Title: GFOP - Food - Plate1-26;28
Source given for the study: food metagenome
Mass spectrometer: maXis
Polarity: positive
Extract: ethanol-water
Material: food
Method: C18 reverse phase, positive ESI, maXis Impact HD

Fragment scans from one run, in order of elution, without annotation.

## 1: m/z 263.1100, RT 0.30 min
132.076 [10000], 164.928 [3130], 263.111 [1852], 90.055 [1387], 142.947 [1265], 176.039 [851], 246.084 [722], 124.081 [715], 133.079 [686], 114.066 [579], 150.969 [536]

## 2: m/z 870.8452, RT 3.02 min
870.845 [10000], 328.113 [1245], 110.070 [1241], 457.156 [1168], 746.794 [1066], 475.166 [1057], 346.123 [989], 604.209 [966], 747.296 [867], 862.341 [749], 682.273 [743], 227.065 [718], 861.839 [702], 515.208 [663], 797.320 [568], 772.311 [532], 249.106 [509], 797.821 [491], 682.776 [478], 318.128 [464], 360.140 [408], 524.210 [374]

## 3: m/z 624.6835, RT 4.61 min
622.028 [10000], 623.031 [1794], 540.005 [1129], 477.988 [411], 558.017 [387], 393.970 [228], 475.993 [223]

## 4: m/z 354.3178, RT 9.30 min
184.072 [10000], 264.267 [6436], 124.998 [2058], 265.269 [693], 82.066 [348], 86.097 [348], 256.261 [348], 185.076 [249]

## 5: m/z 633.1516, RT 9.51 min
633.149 [10000], 357.067 [929], 300.061 [345], 301.060 [322], 356.068 [322], 358.068 [322], 373.099 [313], 287.012 [269], 223.059 [247], 285.011 [216], 372.096 [178]

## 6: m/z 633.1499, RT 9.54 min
633.150 [10000], 357.069 [886], 223.061 [536], 355.070 [529], 356.074 [514], 224.066 [412], 287.006 [407], 299.057 [326], 225.040 [319], 358.069 [307], 285.010 [221], 301.062 [210], 283.042 [195], 281.049 [188], 286.013 [188]

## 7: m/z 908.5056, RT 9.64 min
305.979 [10000], 908.510 [3552], 306.983 [1946], 307.978 [547], 303.986 [529], 603.529 [461], 808.581 [331], 104.108 [303], 286.986 [281], 184.068 [277], 906.520 [274]

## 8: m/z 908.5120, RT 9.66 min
305.979 [10000], 908.511 [4619], 306.982 [2460], 603.540 [717], 303.984 [626], 906.514 [486], 307.980 [427], 768.487 [301], 769.487 [290]

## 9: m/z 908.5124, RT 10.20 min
305.979 [10000], 908.513 [4099], 283.018 [2177], 306.983 [1456], 307.979 [580], 303.986 [569], 104.108 [415], 906.520 [300], 146.982 [287]

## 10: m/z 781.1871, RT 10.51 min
184.072 [10000], 781.188 [2883], 146.979 [387], 637.555 [305], 723.497 [239], 124.998 [216], 599.497 [213], 357.068 [202]

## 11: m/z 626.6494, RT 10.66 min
623.031 [10000], 624.033 [5776], 625.043 [1483], 541.006 [1178], 540.003 [948], 559.025 [764], 478.992 [661], 542.011 [621], 190.902 [580], 560.033 [529], 624.512 [454], 394.972 [437]

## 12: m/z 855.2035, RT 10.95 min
855.207 [10000], 355.070 [2007], 357.068 [1661], 356.069 [1643], 299.058 [1116], 359.026 [753], 371.101 [751], 285.009 [585], 430.089 [540], 360.027 [526], 301.060 [512], 373.097 [512], 372.103 [479], 223.061 [457], 300.062 [408], 431.093 [369], 361.025 [349], 358.071 [317], 446.124 [315], 447.123 [313], 429.087 [307], 224.063 [300]

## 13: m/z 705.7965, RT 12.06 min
705.801 [10000], 184.071 [571], 158.962 [517]

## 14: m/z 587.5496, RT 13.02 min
587.550 [10000], 226.947 [365]

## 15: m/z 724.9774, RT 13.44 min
701.960 [10000], 703.960 [4653], 702.961 [1868], 711.958 [1033], 622.032 [1010], 724.973 [912], 681.961 [745], 704.961 [645], 683.952 [602], 713.957 [582], 582.019 [540], 602.018 [462], 561.999 [369]
